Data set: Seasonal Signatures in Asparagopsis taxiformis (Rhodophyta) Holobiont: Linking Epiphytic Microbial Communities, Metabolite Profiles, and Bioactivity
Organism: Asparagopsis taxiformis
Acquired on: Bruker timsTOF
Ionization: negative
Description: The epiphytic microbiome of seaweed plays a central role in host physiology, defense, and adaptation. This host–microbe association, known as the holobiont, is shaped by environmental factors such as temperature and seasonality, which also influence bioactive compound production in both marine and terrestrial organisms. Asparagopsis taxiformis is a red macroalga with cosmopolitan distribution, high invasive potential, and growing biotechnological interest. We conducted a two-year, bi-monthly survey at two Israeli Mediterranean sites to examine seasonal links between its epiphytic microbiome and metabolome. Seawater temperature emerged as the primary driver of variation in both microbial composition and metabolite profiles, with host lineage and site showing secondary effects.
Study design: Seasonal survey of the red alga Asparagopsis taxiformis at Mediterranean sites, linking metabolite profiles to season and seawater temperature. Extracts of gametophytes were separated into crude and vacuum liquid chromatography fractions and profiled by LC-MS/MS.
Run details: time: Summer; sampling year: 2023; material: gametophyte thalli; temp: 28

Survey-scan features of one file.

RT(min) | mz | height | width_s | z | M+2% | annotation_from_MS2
0.45 | 253.0935 | 1.6e6 | 13 | 1 | 2 |
0.45 | 141.0172 | 6.9e5 | 6 | 1 | - |
0.45 | 116.9727 | 1.3e5 | 7 | - | - |
0.45 | 313.1150 | 1.2e5 | 13 | 1 | - | C11H21O10-
0.45 | 127.0016 | 3.1e4 | 13 | - | - |
0.45 | 160.8433 | 1.8e4 | 6 | - | - |
0.45 | 168.0337 | 1.3e4 | 10 | - | - |
0.45 | 277.0065 | 1.2e4 | 10 | - | - |
0.45 | 199.9933 | 1.2e4 | 13 | - | - |
0.45 | 161.0459 | 1.0e4 | 13 | - | - |
0.45 | 158.8453 | 8.9e3 | 9 | - | - |
0.45 | 162.8410 | 8.7e3 | 9 | - | - |
0.45 | 119.0351 | 8.3e3 | 15 | - | - |
0.45 | 179.0564 | 8.2e3 | 15 | - | - |
0.45 | 193.0722 | 5.9e3 | 11 | - | - |
0.45 | 113.0235 | 5.2e3 | 9 | - | - |
0.45 | 250.7398 | 4.1e3 | 18 | - | - |
0.48 | 126.9052 | 2.4e6 | 9 | - | - |
0.48 | 182.8253 | 5.8e5 | 9 | - | - |
0.48 | 333.0199 | 4.2e5 | 9 | 1 | 100 |
0.48 | 124.9916 | 4.1e5 | 10 | 1 | 4 |
0.48 | 180.8273 | 3.1e5 | 9 | - | - |
0.48 | 184.8232 | 2.9e5 | 9 | - | - |
0.48 | 138.8754 | 2.6e5 | 7 | - | - |
0.48 | 289.0704 | 2.4e5 | 9 | 1 | 32 |
0.48 | 436.9260 | 2.2e5 | 7 | 1 | 49 |
0.48 | 136.8778 | 2.0e5 | 7 | - | - |
0.48 | 392.9763 | 1.8e5 | 7 | 1 | 25 |
0.48 | 390.9783 | 1.4e5 | 5 | 1 | - |
0.48 | 223.0206 | 1.3e5 | 7 | - | - |
0.48 | 160.9223 | 1.1e5 | 9 | - | - |
0.48 | 162.9202 | 1.1e5 | 9 | - | - |
0.48 | 434.9280 | 1.1e5 | 7 | 1 | - |
0.48 | 381.0060 | 9.2e4 | 5 | 1 | - |
0.48 | 240.7841 | 6.3e4 | 7 | - | - |
0.48 | 163.8968 | 6.0e4 | 7 | - | - |
0.48 | 140.8728 | 6.0e4 | 7 | - | - |
0.48 | 165.8948 | 5.8e4 | 7 | - | - |
0.48 | 347.0290 | 5.3e4 | 5 | - | - |
0.48 | 242.7817 | 4.4e4 | 5 | - | - |
0.48 | 118.9697 | 4.3e4 | 7 | - | - |
0.48 | 691.0271 | 4.1e4 | 7 | - | - |
0.48 | 284.7340 | 3.7e4 | 7 | - | - |
0.48 | 286.7318 | 3.7e4 | 7 | - | - |
0.48 | 349.0263 | 3.6e4 | 5 | - | - |
0.48 | 220.8788 | 2.9e4 | 5 | - | - |
0.48 | 647.0770 | 2.9e4 | 5 | - | - |
0.48 | 228.8979 | 2.9e4 | 7 | - | - |
0.48 | 226.9000 | 2.8e4 | 7 | - | - |
0.48 | 238.7861 | 2.7e4 | 5 | - | - |
0.48 | 243.0992 | 2.5e4 | 11 | - | - |
0.48 | 645.0796 | 2.3e4 | 5 | - | - |
0.48 | 371.0729 | 2.2e4 | 5 | - | - |
0.48 | 689.0287 | 2.2e4 | 5 | - | - |
0.48 | 218.8808 | 2.1e4 | 5 | - | - |
0.48 | 106.9811 | 1.9e4 | 10 | - | - |
0.48 | 538.8340 | 1.7e4 | 5 | - | - |
0.48 | 540.8317 | 1.6e4 | 5 | - | - |
0.48 | 128.0355 | 1.5e4 | 9 | - | - |
0.48 | 152.0389 | 1.3e4 | 9 | - | - |
0.48 | 299.0992 | 1.3e4 | 15 | - | - |
0.48 | 119.9472 | 1.2e4 | 5 | - | - |
0.48 | 247.9797 | 1.2e4 | 7 | - | - |
0.48 | 124.0076 | 1.1e4 | 9 | - | - |
0.48 | 201.9912 | 1.1e4 | 13 | - | - |
0.48 | 110.9759 | 1.1e4 | 7 | - | - |
0.48 | 598.7879 | 9.9e3 | 5 | - | - |
0.48 | 330.8061 | 9.9e3 | 7 | - | - |
0.48 | 148.9045 | 7.3e3 | 9 | - | - |
0.48 | 152.9369 | 7.2e3 | 9 | - | - |
0.48 | 351.0224 | 6.2e3 | 7 | - | - |
0.48 | 143.9917 | 6.0e3 | 7 | - | - |
0.48 | 469.0309 | 5.1e3 | 9 | - | - |
0.48 | 210.0434 | 3.9e3 | 7 | - | - |
0.48 | 218.8972 | 3.6e3 | 7 | - | - |
0.51 | 172.8433 | 1.4e6 | 7 | - | - |
0.51 | 170.8453 | 6.9e5 | 7 | - | - |
0.51 | 218.8315 | 6.8e5 | 7 | - | - |
0.51 | 174.8412 | 6.6e5 | 7 | - | - |
0.51 | 220.8296 | 4.8e5 | 7 | - | - |
0.51 | 216.8333 | 3.8e5 | 7 | - | - |
0.51 | 214.8354 | 2.0e5 | 6 | - | - |
0.51 | 262.8219 | 1.5e5 | 6 | - | - |
0.51 | 264.8200 | 1.4e5 | 6 | - | - |
0.51 | 266.8183 | 7.7e4 | 6 | - | - |
0.51 | 230.8116 | 7.2e4 | 9 | - | - |
0.51 | 228.8137 | 7.0e4 | 9 | - | - |
0.51 | 128.8935 | 5.3e4 | 7 | - | - |
0.51 | 160.9648 | 3.9e4 | 7 | - | - |
0.51 | 318.7417 | 2.9e4 | 6 | - | - |
0.51 | 507.1945 | 2.7e4 | 7 | 1 | - |
0.51 | 366.7285 | 2.5e4 | 6 | - | - |
0.51 | 310.8082 | 2.3e4 | 6 | - | - |
0.51 | 228.8334 | 2.3e4 | 6 | - | - |
0.51 | 276.8201 | 1.6e4 | 7 | - | - |
0.51 | 274.8219 | 1.5e4 | 7 | - | - |
0.51 | 355.0009 | 1.5e4 | 11 | - | - |
0.51 | 518.9224 | 1.4e4 | 7 | - | - |
0.51 | 130.8906 | 1.4e4 | 7 | - | - |
0.51 | 198.8844 | 1.3e4 | 9 | - | - |
0.51 | 499.0914 | 1.3e4 | 9 | 1 | - |
0.51 | 208.9093 | 1.3e4 | 6 | - | - |
0.51 | 356.9983 | 1.3e4 | 11 | - | - |
0.51 | 196.8857 | 1.3e4 | 9 | - | - |
0.51 | 162.9627 | 1.2e4 | 7 | - | - |
0.51 | 267.0741 | 1.0e4 | 7 | - | - |
0.51 | 316.7443 | 9.9e3 | 7 | - | - |
0.51 | 242.8341 | 9.5e3 | 9 | - | - |
0.51 | 206.9126 | 8.1e3 | 7 | - | - |
0.51 | 581.0936 | 8.0e3 | 7 | - | - |
0.51 | 103.0040 | 7.9e3 | 7 | - | - |
0.51 | 365.0327 | 7.3e3 | 9 | - | - |
0.51 | 130.0878 | 7.1e3 | 7 | - | - |
0.51 | 146.9066 | 6.7e3 | 11 | - | - |
0.51 | 609.0961 | 6.6e3 | 6 | - | - |
0.51 | 414.9475 | 6.6e3 | 9 | - | - |
0.51 | 244.8321 | 5.9e3 | 9 | - | - |
0.51 | 138.0233 | 5.7e3 | 9 | - | - |
0.51 | 412.9507 | 5.7e3 | 7 | - | - |
0.51 | 200.8822 | 5.2e3 | 9 | - | - |
0.51 | 565.1476 | 5.1e3 | 7 | - | - |
0.51 | 520.9943 | 5.0e3 | 9 | - | - |
0.51 | 475.0478 | 4.7e3 | 9 | - | - |
0.51 | 458.8992 | 4.6e3 | 7 | - | - |
0.51 | 240.8359 | 4.6e3 | 7 | - | - |
0.51 | 589.1959 | 4.6e3 | 7 | - | - |
0.51 | 518.9965 | 4.3e3 | 9 | - | - |
0.51 | 540.9000 | 3.8e3 | 7 | - | - |
0.51 | 496.9516 | 3.8e3 | 9 | - | - |
0.51 | 472.9079 | 3.2e3 | 7 | - | - |
0.51 | 494.9532 | 3.0e3 | 7 | - | - |
0.51 | 477.0428 | 2.7e3 | 7 | - | - |
0.51 | 416.9453 | 2.6e3 | 7 | - | - |
0.54 | 417.0881 | 3.0e4 | 11 | 1 | 16 |
0.54 | 176.9815 | 2.6e4 | 11 | 1 | 44 |
0.54 | 283.0294 | 2.5e4 | 11 | 1 | 17 |
0.54 | 222.9290 | 2.1e4 | 11 | - | - |
0.54 | 220.9311 | 1.9e4 | 11 | - | - |
0.54 | 356.9888 | 1.7e4 | 7 | - | - |
0.54 | 311.0409 | 1.7e4 | 9 | - | - |
0.54 | 354.9911 | 1.6e4 | 7 | - | - |
0.54 | 299.0071 | 1.5e4 | 11 | - | - |
0.54 | 311.0513 | 1.3e4 | 11 | - | - |
0.54 | 134.0475 | 1.2e4 | 7 | - | - |
0.54 | 438.9910 | 1.0e4 | 9 | - | - |
0.54 | 287.1411 | 8.8e3 | 6 | - | - |
0.54 | 477.0977 | 8.3e3 | 7 | 1 | 43 |
0.54 | 436.9928 | 8.3e3 | 9 | - | - |
0.54 | 393.0445 | 7.4e3 | 9 | - | - |
0.54 | 313.0379 | 7.0e3 | 11 | - | - |
0.54 | 364.9413 | 6.3e3 | 9 | - | - |
0.54 | 214.8619 | 5.9e3 | 9 | - | - |
0.54 | 206.9824 | 5.7e3 | 7 | - | - |
0.54 | 118.9116 | 5.2e3 | 11 | - | - |
0.54 | 212.8642 | 4.7e3 | 7 | - | - |
0.54 | 304.9322 | 4.7e3 | 9 | - | - |
0.54 | 170.9790 | 4.5e3 | 6 | - | - |
0.54 | 120.9096 | 4.3e3 | 13 | - | - |
0.54 | 575.0794 | 4.2e3 | 7 | - | - |
0.54 | 395.0405 | 3.9e3 | 9 | - | - |
0.54 | 302.9345 | 3.7e3 | 11 | - | - |
0.54 | 101.0245 | 3.4e3 | 15 | - | - |
0.54 | 340.8968 | 3.3e3 | 7 | - | - |
0.54 | 318.9118 | 2.9e3 | 7 | - | - |
0.57 | 335.0847 | 6.6e4 | 11 | 1 | 17 |
0.57 | 343.0382 | 3.8e4 | 11 | 1 | 32 |
0.57 | 192.9590 | 1.8e4 | 9 | - | - |
0.57 | 236.9087 | 1.4e4 | 11 | - | - |
0.57 | 238.9067 | 1.4e4 | 11 | - | - |
0.57 | 318.9942 | 7.5e3 | 9 | - | - |
0.57 | 493.0746 | 7.0e3 | 7 | - | - |
0.57 | 194.9561 | 6.3e3 | 7 | - | - |
0.57 | 411.0834 | 6.1e3 | 9 | - | - |
0.57 | 321.0693 | 5.4e3 | 9 | - | - |
0.57 | 380.9187 | 5.2e3 | 6 | - | - |
0.57 | 362.9427 | 4.8e3 | 7 | - | - |
0.57 | 320.9912 | 3.9e3 | 11 | - | - |
0.57 | 134.9708 | 3.8e3 | 7 | - | - |
0.57 | 501.0275 | 3.8e3 | 10 | - | - |
0.57 | 241.0188 | 3.3e3 | 8 | - | - |
0.57 | 269.0138 | 3.1e3 | 13 | - | - |
0.57 | 403.0719 | 3.0e3 | 9 | - | - |
0.57 | 485.0521 | 2.6e3 | 8 | - | - |
0.60 | 201.0259 | 3.7e5 | 14 | 1 | 14 |
0.60 | 359.0156 | 3.7e4 | 13 | 1 | 18 |
0.60 | 159.0154 | 2.8e4 | 13 | 1 | 14 |
0.60 | 187.0102 | 2.6e4 | 13 | 1 | 17 |
0.60 | 143.0204 | 1.4e4 | 15 | 1 | - |
0.60 | 374.9931 | 1.1e4 | 13 | - | - |
0.60 | 301.0274 | 1.1e4 | 11 | - | - |
0.60 | 329.0220 | 6.4e3 | 11 | 1 | - |
0.60 | 345.0002 | 6.0e3 | 11 | - | - |
0.60 | 351.0621 | 5.6e3 | 8 | - | - |
0.60 | 275.0756 | 4.3e3 | 10 | - | - |
0.60 | 302.0287 | 4.2e3 | 10 | - | - |
0.60 | 202.8362 | 4.0e3 | 13 | - | - |
0.60 | 303.0255 | 3.7e3 | 11 | - | - |
0.60 | 150.9482 | 3.1e3 | 8 | - | - |
0.60 | 115.0253 | 3.1e3 | 14 | - | - |
0.60 | 287.0116 | 3.1e3 | 8 | - | - |
